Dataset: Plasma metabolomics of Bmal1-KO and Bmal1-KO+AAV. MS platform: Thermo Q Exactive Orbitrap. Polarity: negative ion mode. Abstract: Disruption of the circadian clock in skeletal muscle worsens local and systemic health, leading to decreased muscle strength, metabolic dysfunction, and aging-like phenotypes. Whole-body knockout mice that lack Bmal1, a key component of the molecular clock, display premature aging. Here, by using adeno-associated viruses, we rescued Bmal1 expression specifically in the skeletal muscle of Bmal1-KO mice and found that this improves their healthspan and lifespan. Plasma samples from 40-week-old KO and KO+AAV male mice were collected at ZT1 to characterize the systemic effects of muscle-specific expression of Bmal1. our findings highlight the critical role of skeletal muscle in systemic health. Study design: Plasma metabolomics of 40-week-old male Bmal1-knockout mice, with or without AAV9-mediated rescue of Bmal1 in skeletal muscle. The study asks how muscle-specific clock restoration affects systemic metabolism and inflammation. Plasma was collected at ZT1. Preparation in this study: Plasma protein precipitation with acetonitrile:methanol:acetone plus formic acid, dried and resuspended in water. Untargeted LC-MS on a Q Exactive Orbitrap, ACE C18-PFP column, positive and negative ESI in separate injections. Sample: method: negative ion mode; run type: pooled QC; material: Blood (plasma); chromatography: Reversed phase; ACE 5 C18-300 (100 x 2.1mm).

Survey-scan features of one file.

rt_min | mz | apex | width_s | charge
12.42 | 283.153 | 6.8e4 | 4 | 1
12.43 | 201.113 | 6.2e4 | 6 | 1
12.43 | 327.217 | 2.4e4 | 5 | -
12.45 | 343.212 | 3.3e4 | 3 | 1
12.46 | 355.176 | 2.3e4 | 3 | -
12.48 | 249.964 | 2.5e4 | 197 | -
12.49 | 209.154 | 4.0e4 | 3 | -
12.50 | 92.007 | 8.4e4 | 8 | -
12.50 | 238.931 | 6.7e4 | 221 | -
12.50 | 307.155 | 2.0e4 | 3 | -
12.50 | 588.897 | 4.6e4 | 154 | 1
12.52 | 309.170 | 1.0e5 | 5 | 1
12.54 | 213.149 | 8.4e4 | 5 | -
12.55 | 588.330 | 3.5e4 | 7 | 1
12.55 | 277.180 | 3.2e4 | 3 | 1
12.55 | 500.278 | 2.2e4 | 4 | -
12.56 | 287.222 | 5.5e4 | 3 | 1
12.58 | 140.986 | 1.2e5 | 410 | -
12.60 | 229.181 | 8.9e4 | 5 | 1
12.60 | 341.160 | 2.2e4 | 3 | -
12.61 | 293.174 | 1.1e5 | 4 | 1
12.61 | 182.988 | 2.2e4 | 110 | -
12.62 | 92.007 | 9.0e4 | 6 | -
12.63 | 368.976 | 4.1e4 | 4 | -
12.63 | 297.958 | 2.1e4 | 3 | -
12.63 | 223.134 | 2.1e4 | 4 | -
12.63 | 245.176 | 2.8e4 | 3 | -
12.64 | 310.174 | 2.0e4 | 4 | -
12.64 | 377.158 | 1.9e4 | 3 | -
12.65 | 412.966 | 4.3e4 | 4 | -
12.65 | 309.170 | 1.2e5 | 3 | -
12.65 | 92.006 | 7.8e4 | 1 | -
12.65 | 283.153 | 3.3e4 | 4 | -
12.65 | 315.254 | 2.5e4 | 4 | -
12.65 | 564.330 | 2.4e4 | 6 | 1
12.67 | 317.139 | 3.0e4 | 4 | 1
12.67 | 249.149 | 2.8e4 | 4 | -
12.67 | 270.134 | 1.9e4 | 5 | -
12.68 | 415.318 | 2.4e4 | 3 | -
12.68 | 327.217 | 3.5e4 | 4 | 1
12.69 | 227.165 | 1.1e5 | 7 | 1
12.69 | 241.181 | 9.9e4 | 4 | 1
12.70 | 219.102 | 5.6e4 | 4 | 1
12.70 | 203.108 | 6.6e4 | 3 | 1
12.70 | 295.153 | 2.1e4 | 6 | -
12.72 | 92.007 | 8.5e4 | 4 | -
12.74 | 164.084 | 2.7e4 | 3 | -
12.75 | 235.134 | 2.4e4 | 3 | -
12.75 | 195.139 | 1.1e5 | 3 | 1
12.75 | 324.106 | 4.2e4 | 3 | -
12.75 | 375.103 | 2.2e4 | 3 | -
12.76 | 371.186 | 1.8e4 | 3 | -
12.78 | 307.158 | 4.3e4 | 5 | 1
12.78 | 510.881 | 2.4e4 | 158 | -
12.79 | 283.191 | 6.7e4 | 4 | 1
12.79 | 207.139 | 3.6e4 | 4 | -
12.80 | 92.007 | 8.5e4 | 4 | -
12.80 | 225.111 | 3.5e4 | 3 | -
12.80 | 452.923 | 9.6e4 | 185 | -
12.81 | 119.947 | 4.2e4 | 192 | -
12.81 | 283.153 | 3.5e4 | 4 | -
12.81 | 253.181 | 3.3e4 | 3 | -
12.81 | 146.966 | 8.6e4 | 200 | -
12.82 | 193.087 | 5.0e4 | 6 | 1
12.86 | 197.118 | 3.7e4 | 3 | -
12.86 | 257.212 | 8.1e4 | 3 | 1
12.87 | 92.007 | 8.6e4 | 4 | -
12.87 | 195.139 | 5.0e4 | 3 | 1
12.87 | 205.123 | 2.6e4 | 3 | -
12.88 | 247.133 | 2.9e4 | 3 | -
12.89 | 429.150 | 6.3e4 | 3 | 1
12.90 | 378.154 | 2.9e4 | 3 | 1
12.90 | 497.138 | 2.7e4 | 3 | -
12.90 | 351.134 | 2.4e4 | 3 | 1
12.90 | 193.159 | 2.4e4 | 3 | -
12.91 | 213.149 | 1.7e5 | 3 | 1
12.91 | 383.241 | 2.6e4 | 3 | -
12.91 | 235.134 | 2.1e4 | 4 | -
12.92 | 281.137 | 2.6e4 | 4 | -
12.92 | 279.160 | 2.1e4 | 5 | -
12.92 | 227.071 | 2.8e4 | 3 | -
12.93 | 91.022 | 2.4e4 | 4 | -
12.96 | 92.007 | 8.5e4 | 12 | -
12.96 | 335.051 | 4.4e4 | 3 | 1
12.99 | 333.135 | 7.6e4 | 5 | 1
13.02 | 179.107 | 2.6e4 | 3 | -
13.02 | 214.051 | 2.5e4 | 3 | -
13.02 | 249.149 | 1.5e5 | 3 | 1
13.04 | 225.149 | 3.3e4 | 9 | -
13.05 | 231.139 | 2.1e4 | 3 | -
13.05 | 281.137 | 2.1e4 | 3 | -
13.05 | 213.149 | 1.7e5 | 3 | 1
13.06 | 297.168 | 9.3e4 | 4 | 1
13.06 | 298.156 | 2.9e4 | 10 | -
13.06 | 257.212 | 2.6e4 | 4 | -
13.07 | 249.113 | 1.0e5 | 3 | 1
13.08 | 297.153 | 1.4e5 | 12 | -
13.08 | 307.189 | 7.4e4 | 3 | 1
13.08 | 383.241 | 3.9e4 | 3 | 1
13.09 | 92.007 | 8.2e4 | 1 | -
13.12 | 295.155 | 9.8e4 | 3 | 1
13.13 | 341.233 | 2.0e4 | 4 | -
13.14 | 566.346 | 2.8e4 | 8 | 1
13.15 | 92.007 | 8.7e4 | 13 | -
13.17 | 227.165 | 8.4e4 | 4 | 1
13.20 | 297.168 | 3.7e4 | 4 | -
13.21 | 235.134 | 2.7e4 | 3 | -
13.21 | 255.196 | 8.0e4 | 4 | 1
13.22 | 313.238 | 3.7e4 | 3 | 1
13.26 | 361.163 | 4.7e4 | 3 | 1
13.27 | 297.207 | 4.6e4 | 3 | 1
13.31 | 265.180 | 2.1e4 | 4 | -
13.32 | 237.149 | 6.0e4 | 5 | 1
13.33 | 377.161 | 3.2e4 | 4 | 1
13.33 | 223.134 | 3.5e4 | 3 | -
13.36 | 345.168 | 5.3e4 | 3 | 1
13.37 | 299.222 | 6.7e4 | 8 | -
13.38 | 425.103 | 2.6e4 | 3 | 1
13.40 | 271.228 | 1.1e5 | 4 | 1
13.40 | 313.238 | 4.4e4 | 4 | 1
13.40 | 281.139 | 3.2e4 | 3 | -
13.41 | 325.163 | 4.7e4 | 3 | 1
13.41 | 283.093 | 2.1e4 | 2 | -
13.42 | 263.128 | 2.1e4 | 3 | -
13.43 | 258.179 | 2.6e4 | 3 | -
13.43 | 229.181 | 1.4e5 | 4 | 1
13.43 | 313.181 | 1.9e4 | 3 | -
13.43 | 389.171 | 4.8e4 | 2 | 1
13.43 | 262.069 | 4.5e4 | 3 | -
13.44 | 421.186 | 1.9e4 | 4 | -
13.44 | 92.007 | 8.6e4 | 9 | -
13.44 | 308.075 | 6.0e4 | 3 | 1
13.45 | 264.087 | 1.9e4 | 3 | -
13.48 | 311.222 | 2.9e4 | 9 | -
13.48 | 397.108 | 2.6e4 | 4 | 1
13.50 | 249.149 | 3.0e4 | 3 | -
13.51 | 308.916 | 2.1e4 | 168 | -
13.52 | 277.192 | 1.5e5 | 3 | 1
13.52 | 397.226 | 1.6e5 | 4 | 1
13.52 | 207.051 | 2.7e4 | 358 | -
13.52 | 313.165 | 2.6e4 | 4 | -
13.52 | 258.051 | 1.9e4 | 3 | -
13.52 | 88.970 | 1.9e4 | 3 | -
13.53 | 203.111 | 2.0e4 | 3 | -
13.53 | 227.165 | 1.2e5 | 3 | 1
13.54 | 321.204 | 2.9e4 | 3 | -
13.55 | 279.163 | 4.8e4 | 6 | -
13.55 | 441.252 | 7.7e4 | 4 | 1
13.56 | 317.176 | 2.7e4 | 3 | -
13.56 | 485.278 | 3.7e4 | 3 | 1
13.57 | 92.007 | 8.8e4 | 12 | -
13.59 | 239.165 | 2.1e4 | 14 | -
13.60 | 275.166 | 2.7e4 | 5 | -
13.60 | 207.103 | 2.2e4 | 5 | -
13.61 | 289.087 | 6.6e4 | 4 | 1
13.62 | 293.139 | 2.3e4 | 3 | -
13.64 | 311.184 | 2.5e4 | 6 | 1
13.65 | 243.196 | 1.6e5 | 6 | 1
13.66 | 345.132 | 1.7e5 | 3 | 1
13.67 | 413.119 | 2.6e4 | 3 | -
13.70 | 270.206 | 2.7e4 | 5 | -
13.71 | 428.873 | 2.0e4 | 3 | -
13.73 | 269.212 | 9.2e4 | 4 | -
13.73 | 247.134 | 7.1e4 | 3 | -
13.74 | 540.330 | 5.4e4 | 5 | 1
13.74 | 311.222 | 3.3e4 | 8 | 1
13.75 | 271.228 | 3.1e4 | 4 | -
13.76 | 285.243 | 2.1e4 | 5 | -
13.78 | 241.181 | 5.8e4 | 5 | -
13.79 | 92.007 | 8.4e4 | 10 | -
13.79 | 208.098 | 2.3e4 | 3 | -
13.83 | 313.238 | 6.8e4 | 6 | 1
13.87 | 323.189 | 2.5e4 | 5 | -
13.87 | 379.155 | 2.1e4 | 9 | -
13.90 | 92.007 | 8.5e4 | 19 | -
13.90 | 485.179 | 4.8e4 | 29 | -
13.91 | 271.228 | 3.3e4 | 4 | -
13.91 | 222.077 | 4.6e4 | 3 | -
13.92 | 285.243 | 3.1e4 | 4 | -
13.98 | 277.180 | 1.9e4 | 3 | -
14.01 | 166.039 | 3.3e4 | 3 | -
14.02 | 313.238 | 1.3e5 | 3 | 1
14.02 | 167.037 | 2.7e4 | 3 | -
14.03 | 297.243 | 8.4e4 | 4 | 1
14.04 | 243.196 | 1.0e5 | 4 | 1
14.04 | 288.134 | 6.1e4 | 3 | 1
14.09 | 361.166 | 2.5e4 | 5 | -
14.10 | 267.160 | 7.5e4 | 3 | 1
14.10 | 443.316 | 4.7e4 | 2 | 1
14.11 | 253.142 | 2.5e4 | 4 | -
14.11 | 241.049 | 2.1e4 | 3 | -
14.12 | 241.181 | 1.2e5 | 4 | 1
14.14 | 501.134 | 1.9e4 | 4 | -
14.15 | 96.960 | 2.4e4 | 1 | -
14.15 | 790.538 | 2.3e4 | 68 | -
14.15 | 291.160 | 1.5e5 | 7 | 1
14.17 | 267.196 | 2.7e4 | 5 | -
14.20 | 325.237 | 2.2e4 | 4 | -
14.23 | 283.228 | 5.0e4 | 11 | 1
14.24 | 257.212 | 1.4e5 | 5 | 1
